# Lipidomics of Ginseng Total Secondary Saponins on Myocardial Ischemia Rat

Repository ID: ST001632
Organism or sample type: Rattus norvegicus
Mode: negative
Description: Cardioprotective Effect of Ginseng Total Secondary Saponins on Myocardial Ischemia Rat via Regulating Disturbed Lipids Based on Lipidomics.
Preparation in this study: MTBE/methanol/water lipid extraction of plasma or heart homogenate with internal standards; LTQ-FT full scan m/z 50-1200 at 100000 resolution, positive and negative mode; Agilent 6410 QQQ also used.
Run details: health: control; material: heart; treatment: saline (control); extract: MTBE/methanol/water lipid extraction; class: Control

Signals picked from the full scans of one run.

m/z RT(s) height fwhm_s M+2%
1003.689 707 2.9e3 7 -
501.356 707 2.5e3 6 -
864.370 707 2.3e3 4 -
1090.435 707 2.3e3 19 -
432.755 707 2.0e3 4 -
1037.415 707 1.9e3 11 -
863.089 707 1.9e3 14 -
862.961 707 1.1e3 6 -
837.589 708 9.2e3 16 -
891.515 708 8.8e3 13 -
892.532 708 8.4e3 5 -
813.537 708 6.2e3 4 -
740.525 708 2.7e3 8 -
851.486 709 4.7e3 6 -
855.582 710 9.9e3 6 -
967.664 710 8.5e3 6 -
949.504 710 6.5e3 5 -
742.500 710 6.2e3 5 -
942.640 710 3.9e3 12 -
984.519 710 2.7e3 11 -
828.477 710 2.4e3 13 -
413.279 710 2.1e3 5 -
827.539 710 1.4e3 17 -
966.548 711 1.1e4 4 -
901.544 711 1.0e4 3 -
924.576 711 4.9e3 4 -
449.280 711 3.4e3 3 -
635.423 711 3.3e3 3 -
918.492 711 2.8e3 7 -
734.476 711 2.4e3 7 -
905.476 712 8.5e3 4 -
438.749 712 6.6e3 4 -
661.438 712 4.9e3 4 -
688.457 712 3.6e3 4 -
892.516 713 4.7e3 10 -
437.285 715 1.1e4 5 -
814.538 715 9.5e3 7 -
891.548 715 8.3e3 5 -
821.534 715 3.2e3 7 -
874.765 715 2.7e3 4 -
874.832 715 2.6e3 5 -
874.812 715 2.3e3 4 -
804.479 715 2.0e3 5 -
874.248 715 1.9e3 5 -
874.886 715 1.8e3 4 -
894.560 715 1.7e3 8 -
874.288 715 1.6e3 4 -
874.850 715 1.5e3 5 -
864.532 716 9.7e3 7 19
745.502 716 6.4e3 5 -
600.389 716 3.3e3 5 -
832.570 716 3.1e3 4 -
762.509 716 2.7e3 8 -
818.555 716 2.5e3 4 -
874.234 716 1.2e3 8 -
793.502 717 7.1e3 4 -
795.518 717 5.6e3 6 -
874.609 717 5.2e3 7 25
842.514 717 3.7e3 6 -
791.490 717 3.3e3 5 -
869.553 717 2.2e3 5 -
717.477 717 1.8e3 8 -
428.759 718 1.3e4 4 -
733.550 718 8.2e3 5 -
764.523 718 6.5e3 5 -
832.513 718 5.7e3 8 -
900.575 719 1.1e4 4 -
416.758 719 4.9e3 6 -
856.570 719 1.7e3 8 -
922.482 720 9.9e3 4 -
412.272 720 9.5e3 5 -
909.549 720 7.1e3 6 -
849.501 720 4.7e3 5 -
951.520 721 1.0e4 4 -
787.491 721 9.9e3 5 -
400.272 721 3.8e3 6 -
825.526 721 2.2e3 5 -
840.530 722 9.6e3 6 -
786.489 722 9.5e3 6 -
850.178 722 2.6e3 12 -
850.251 722 2.4e3 10 -
867.550 723 1.0e4 5 -
790.538 723 9.6e3 5 -
854.570 723 7.7e3 5 -
729.177 723 7.2e3 4 -
868.531 723 6.8e3 6 -
986.534 723 5.9e3 4 -
851.470 723 5.0e3 5 -
850.825 723 4.5e3 6 -
850.841 723 4.3e3 9 -
850.310 723 3.2e3 4 -
850.282 723 3.1e3 3 -
850.930 723 2.9e3 5 -
850.856 723 2.8e3 12 -
850.243 723 2.7e3 4 -
851.007 723 2.5e3 8 -
824.729 723 1.7e3 9 -
748.492 724 3.4e3 6 -
927.522 725 3.7e3 7 -
843.550 726 1.1e4 4 -
910.523 726 7.5e3 5 -
846.529 726 5.9e3 4 -
826.836 726 4.7e3 4 -
826.786 726 4.7e3 4 -
826.760 726 4.5e3 4 -
826.819 726 4.2e3 5 -
826.276 726 2.7e3 6 -
826.955 726 2.7e3 4 -
851.795 726 1.6e3 8 -
813.488 727 9.2e3 4 -
808.514 727 4.4e3 9 -
826.022 727 1.7e3 4 -
774.507 728 4.5e3 6 -
851.820 728 2.3e3 8 -
850.228 728 2.2e3 9 -
851.169 728 1.9e3 11 -
426.283 729 8.2e3 5 -
867.550 729 7.5e3 7 -
851.479 729 5.7e3 5 -
851.590 729 5.5e3 5 -
851.475 729 4.5e3 12 -
850.769 729 4.2e3 11 -
850.789 729 4.2e3 4 -
934.520 729 3.7e3 5 -
879.515 729 3.6e3 5 -
851.723 729 3.5e3 11 -
850.800 729 3.4e3 6 -
851.352 729 2.7e3 9 -
851.713 729 2.6e3 12 -
850.972 729 2.5e3 6 -
850.151 729 2.4e3 12 -
850.940 729 2.3e3 9 -
850.914 729 2.2e3 11 -
851.117 729 2.1e3 8 -
687.544 730 6.9e3 6 -
738.469 730 6.7e3 4 -
851.096 730 2.5e3 5 -
850.213 730 2.0e3 4 -
851.860 730 1.7e3 9 -
796.512 731 1.3e4 5 -
906.615 731 1.1e4 5 -
838.558 731 9.2e3 10 -
869.554 731 3.7e3 10 -
847.533 732 9.8e3 6 -
874.482 732 3.1e3 5 -
714.477 732 2.6e3 8 -
764.557 732 2.2e3 7 -
438.287 733 9.8e3 4 -
944.563 733 9.5e3 4 -
822.528 733 6.3e3 6 -
902.591 734 7.7e3 7 -
809.517 734 6.2e3 4 -
417.264 735 1.2e4 4 -
816.529 737 8.0e3 6 -
885.785 737 6.5e3 4 -
827.592 737 5.0e3 6 -
885.835 737 4.2e3 4 -
886.398 737 4.0e3 6 -
826.282 737 3.8e3 5 -
886.382 737 3.7e3 4 -
886.361 737 3.5e3 6 -
826.244 737 3.3e3 4 -
886.300 737 3.1e3 4 -
826.213 737 3.0e3 4 -
826.992 737 3.0e3 4 -
886.127 737 2.9e3 5 -
886.223 737 2.5e3 5 -
886.186 737 2.0e3 5 -
826.796 738 4.4e3 6 -
885.251 738 4.0e3 4 -
885.265 738 3.9e3 5 -
826.275 738 3.6e3 4 -
826.300 738 3.4e3 5 -
826.865 738 2.5e3 10 -
826.851 738 2.3e3 6 -
825.894 738 1.9e3 5 -
921.567 740 5.4e3 7 -
887.523 740 3.2e3 5 -
827.391 740 2.6e3 5 -
430.774 741 1.1e4 5 -
864.574 741 8.9e3 7 -
814.538 741 4.9e3 8 -
803.635 741 4.5e3 6 -
802.288 741 3.7e3 5 -
803.694 741 3.2e3 4 -
803.596 742 7.8e3 5 -
803.611 742 7.0e3 4 -
920.563 742 5.5e3 8 -
803.627 742 4.4e3 6 -
803.756 742 4.1e3 4 -
802.907 742 1.9e3 6 -
819.549 743 4.7e3 10 -
792.558 743 2.5e3 5 -
414.293 744 1.3e4 5 -
768.554 744 1.1e4 7 -
747.495 744 5.1e3 8 -
761.581 745 7.3e3 5 -
829.616 745 5.0e3 4 -
828.784 745 2.8e3 4 -
829.764 745 1.8e3 4 -
876.554 746 5.5e3 4 -
802.538 748 8.2e3 5 -
715.489 748 2.6e3 7 -
439.301 751 1.2e4 5 -
774.548 751 9.9e3 5 -
866.591 751 8.8e3 10 -
868.562 751 6.6e3 5 -
878.794 751 2.3e3 4 -
878.370 752 3.6e3 4 -
879.703 752 2.3e3 4 -
788.580 753 1.1e4 4 -
904.605 753 7.6e3 4 -
761.533 753 6.4e3 5 -
713.472 753 5.5e3 9 -
843.582 754 1.2e4 7 -
853.534 755 3.8e3 8 -
790.592 756 8.1e3 7 -
790.431 756 5.1e3 5 -
790.638 756 4.6e3 5 -
791.574 757 6.2e3 5 -
402.795 757 3.7e3 5 -
791.668 757 2.5e3 5 -
804.261 758 2.4e3 6 -
805.451 758 2.2e3 4 -
804.247 758 1.9e3 6 -
854.982 759 3.4e3 4 -
854.300 759 2.9e3 9 -
855.210 759 2.8e3 7 -
790.781 759 2.8e3 5 -
790.076 759 2.6e3 5 -
805.697 759 2.1e3 6 -
855.632 760 8.7e3 5 -
844.562 760 8.6e3 6 -
855.493 760 7.3e3 5 -
729.527 760 7.1e3 7 -
855.510 760 6.9e3 4 -
854.822 760 5.4e3 4 -
854.264 760 5.3e3 4 -
854.830 760 5.2e3 5 -
854.848 760 4.9e3 4 -
827.628 760 4.7e3 6 -
855.413 760 4.7e3 4 -
854.948 760 4.7e3 4 -
854.309 760 4.3e3 4 -
855.728 760 4.2e3 5 -
854.840 760 4.2e3 4 -
854.290 760 3.7e3 6 -
855.406 760 3.5e3 4 -
854.237 760 3.1e3 5 -
854.962 760 3.1e3 5 -
854.999 760 3.0e3 4 -
855.779 760 2.4e3 4 -
854.866 761 4.3e3 4 -
831.498 763 8.0e3 4 -
830.302 763 6.6e3 4 -
847.582 763 6.0e3 5 -
830.319 763 5.8e3 5 -
830.311 763 5.8e3 4 -
830.328 763 5.7e3 4 -
830.869 763 5.7e3 4 -
830.295 763 5.1e3 4 -
829.996 763 4.8e3 5 -
830.877 763 4.3e3 4 -
830.078 763 4.3e3 6 -
831.758 763 4.2e3 4 -
830.268 763 4.2e3 4 -
829.906 763 4.2e3 10 -
830.978 763 3.8e3 7 -
830.203 763 3.0e3 5 -
820.562 764 1.1e4 5 -
852.577 766 3.7e3 8 -
829.533 767 6.3e3 7 -
766.225 767 5.0e3 6 -
767.382 767 4.5e3 6 -
766.905 767 4.3e3 7 -
767.589 768 8.4e3 8 -
766.761 768 6.8e3 5 -
766.754 768 6.4e3 3 -
766.265 768 4.5e3 8 -
766.287 768 4.4e3 8 -
766.869 768 4.1e3 8 -
767.334 768 3.0e3 4 -
766.160 768 2.9e3 5 -
767.721 768 2.8e3 7 -
716.505 768 2.1e3 7 -
742.841 771 5.3e3 5 -
805.532 771 5.1e3 6 -
742.781 771 4.5e3 5 -
742.766 771 4.2e3 8 -
742.914 771 2.8e3 4 -
743.696 771 2.6e3 5 -
826.500 772 7.0e3 6 -
793.537 772 5.9e3 4 -
741.530 772 4.0e3 8 -
818.526 773 6.3e3 4 -
840.576 773 5.1e3 5 -
422.303 773 4.6e3 4 -
741.495 773 3.8e3 6 -
836.542 774 1.2e4 4 -
848.541 774 1.2e4 4 -
898.578 774 1.2e4 7 -
922.580 774 5.8e3 5 -
740.522 775 8.7e3 10 -
828.575 775 8.1e3 10 -
886.554 775 7.0e3 5 -
845.587 775 6.6e3 4 -
714.476 775 4.2e3 6 -
852.575 775 4.0e3 4 -
916.672 776 1.2e4 4 -
908.637 776 6.9e3 7 -
766.517 776 6.2e3 8 -
916.568 777 1.1e4 8 -
909.641 777 6.5e3 6 -
849.595 778 1.3e4 6 -
702.543 778 1.1e4 5 -
832.350 778 4.4e3 6 -
832.325 778 3.5e3 7 -
832.896 778 3.3e3 5 -
713.472 779 8.2e3 9 -
793.598 779 7.4e3 4 -
743.607 779 6.8e3 6 -
832.885 779 4.9e3 6 -
832.303 779 3.2e3 5 -
833.788 779 3.1e3 4 -
832.932 780 2.7e3 7 -
806.569 780 9.0e3 8 -
1186.639 780 6.6e3 12 -
429.311 780 6.6e3 4 -
926.608 781 1.1e4 6 -
564.535 782 1.3e4 4 -
816.574 782 1.2e4 5 -
866.591 782 8.1e3 5 -
1185.544 782 3.1e3 6 -
1185.511 783 2.7e3 11 -
794.524 783 2.5e3 9 -
820.605 784 9.7e3 7 -
662.571 785 1.1e4 6 -
884.637 785 1.1e4 10 -
590.551 785 8.3e3 4 -
859.653 785 8.3e3 5 -
880.528 785 6.5e3 6 -
1185.609 785 3.7e3 15 -
805.644 786 9.8e3 4 -
653.546 786 7.4e3 6 -
1186.843 786 2.8e3 12 -
849.668 787 7.3e3 4 -
688.587 787 6.4e3 8 -
914.609 787 5.5e3 7 -
821.610 787 3.4e3 7 -
408.821 788 9.6e3 4 -
875.684 788 9.4e3 4 -
807.612 789 3.9e3 4 -
819.568 789 2.2e3 7 -
869.673 790 1.1e4 4 -
872.637 790 8.5e3 6 -
880.606 790 6.6e3 5 -
922.577 790 4.8e3 12 -
1185.779 790 2.4e3 13 -
421.829 791 1.2e4 6 -
833.630 791 5.7e3 8 -
850.558 791 5.7e3 33 -
612.556 791 5.5e3 10 -
838.592 791 3.3e3 8 -
741.528 791 2.9e3 4 -
822.601 792 1.2e4 7 -
885.548 792 1.0e4 31 -
762.506 792 8.7e3 17 -
808.584 792 7.8e3 11 -
979.633 792 6.3e3 6 -
738.506 792 5.9e3 27 -
737.556 792 5.9e3 6 -
828.551 792 2.7e3 5 -
593.355 792 2.3e3 6 -
656.582 793 1.1e4 5 -
858.524 793 7.0e3 8 -
764.522 793 4.4e3 11 -
885.466 793 2.8e3 5 -
634.577 794 1.2e4 6 -
679.506 794 1.1e4 5 -
604.566 794 1.1e4 4 -
873.669 794 9.0e3 7 -
714.507 794 7.1e3 16 -
667.561 794 5.3e3 3 -
640.543 794 5.1e3 5 -
706.523 794 4.1e3 6 -
970.718 794 3.6e3 5 -
865.487 794 3.1e3 7 -
640.522 794 2.7e3 6 -
742.494 794 2.2e3 7 -
936.668 795 1.1e4 5 -
928.625 795 8.3e3 5 -
784.585 795 5.1e3 6 -
910.653 796 1.1e4 4 -
730.574 796 6.3e3 4 -
982.689 796 4.5e3 6 -
923.504 796 3.7e3 18 -
861.547 796 2.5e3 16 -
708.546 797 1.2e4 5 -
665.535 797 9.4e3 5 -
863.683 797 5.2e3 4 -
